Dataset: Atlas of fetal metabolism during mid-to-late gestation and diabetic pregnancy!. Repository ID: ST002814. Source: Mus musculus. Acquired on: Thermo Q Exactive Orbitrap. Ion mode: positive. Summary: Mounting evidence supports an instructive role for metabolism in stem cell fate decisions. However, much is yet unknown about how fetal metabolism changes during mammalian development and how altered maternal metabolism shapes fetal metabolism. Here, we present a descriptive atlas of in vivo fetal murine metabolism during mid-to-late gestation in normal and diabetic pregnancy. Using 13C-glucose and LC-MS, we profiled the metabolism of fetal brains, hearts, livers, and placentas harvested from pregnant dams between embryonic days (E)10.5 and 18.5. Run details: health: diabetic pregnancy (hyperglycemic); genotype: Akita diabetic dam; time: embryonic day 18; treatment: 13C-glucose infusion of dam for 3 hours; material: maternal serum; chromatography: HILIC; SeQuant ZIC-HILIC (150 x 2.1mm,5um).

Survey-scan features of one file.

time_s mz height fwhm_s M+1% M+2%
502 235.102 5.5e4 19 - -
502 487.079 5.3e4 16 - -
502 664.074 4.5e4 19 - -
502 663.075 3.8e4 12 - -
502 262.037 3.7e4 12 - -
502 549.151 3.5e4 16 - -
502 226.037 3.0e4 13 - -
502 362.155 2.7e4 13 - -
502 251.069 2.5e4 19 - -
505 195.042 3.4e5 19 - -
505 471.005 1.8e5 60 - -
505 351.011 1.6e5 19 - -
505 205.081 1.6e5 19 - -
505 305.144 1.3e5 16 32 -
505 236.089 1.0e5 22 - -
505 214.098 8.7e4 159 - -
505 212.064 8.5e4 25 - -
505 329.135 4.8e4 16 - -
505 665.073 4.0e4 12 - -
505 212.114 3.9e4 29 - -
505 172.071 3.6e4 12 - -
505 189.086 3.4e4 13 - -
505 205.118 3.4e4 12 - -
505 325.112 3.4e4 25 - -
505 110.071 2.7e4 28 - -
508 332.146 1.4e5 19 - -
508 523.070 9.5e4 25 - -
508 212.084 8.7e4 54 - -
508 332.155 6.3e4 16 - -
508 361.152 5.9e4 32 - -
508 343.122 5.8e4 22 - -
508 212.086 5.6e4 44 - -
508 541.080 5.2e4 25 - -
508 315.231 5.2e4 35 - -
508 168.029 5.0e4 16 - -
508 157.080 4.5e4 38 - -
508 210.060 3.9e4 25 - -
508 212.073 3.6e4 25 - -
508 327.007 2.5e4 29 - -
511 191.066 1.9e5 20 - -
511 109.076 1.5e5 25 - -
511 231.097 8.7e4 19 - -
511 212.043 7.4e4 13 - -
511 365.104 5.9e4 22 - -
511 315.022 5.5e4 28 - -
511 260.052 3.9e4 13 - -
511 555.089 3.8e4 16 - -
511 257.073 3.7e4 16 - -
511 263.013 2.9e4 13 - -
514 449.070 2.0e5 20 36 -
514 433.092 1.3e5 20 46 -
514 175.082 1.3e5 26 - -
514 685.199 5.2e4 16 - -
514 255.064 5.2e4 16 - -
514 337.152 4.6e4 20 - -
514 314.122 4.5e4 16 - -
514 374.193 3.8e4 23 - -
514 160.096 2.6e4 25 - -
518 377.144 3.3e5 19 - -
518 323.180 3.3e5 19 28 15
518 331.052 2.7e5 32 10 -
518 371.186 2.6e5 26 - -
518 234.076 2.1e5 23 - -
518 376.143 2.1e5 19 - -
518 329.200 1.1e5 16 - -
518 381.099 7.6e4 13 - -
518 393.118 6.3e4 16 - -
518 359.117 6.0e4 16 - -
518 669.221 5.6e4 22 - -
518 250.050 3.7e4 22 - -
518 261.107 3.2e4 20 - -
521 400.144 2.3e5 20 17 -
521 315.184 1.7e5 20 - -
521 296.097 1.3e5 20 - -
521 262.102 9.5e4 22 - -
521 315.015 7.7e4 19 - -
521 122.081 6.6e4 89 - -
521 312.174 6.0e4 23 - -
524 756.549 4.7e4 35 - -
527 223.092 3.1e5 25 23 11
527 276.155 2.4e5 22 - -
527 429.020 2.2e5 22 - -
527 229.112 7.2e4 32 - -
527 522.201 5.7e4 32 - -
527 221.076 3.9e4 16 - -
531 511.019 2.7e5 50 26 -
531 526.997 1.5e5 22 - -
531 293.134 1.1e5 16 - -
531 608.995 7.4e4 35 - -
531 212.175 6.9e4 67 - -
531 219.133 5.7e4 16 - -
531 226.102 3.1e4 16 - -
534 293.157 3.1e5 31 - -
534 293.225 2.8e5 38 - -
534 296.104 1.5e5 34 - -
534 293.070 1.3e5 25 - -
534 307.113 1.1e5 31 - -
534 293.055 9.4e4 19 - -
534 293.142 7.3e4 25 - -
534 132.061 4.1e4 31 - -
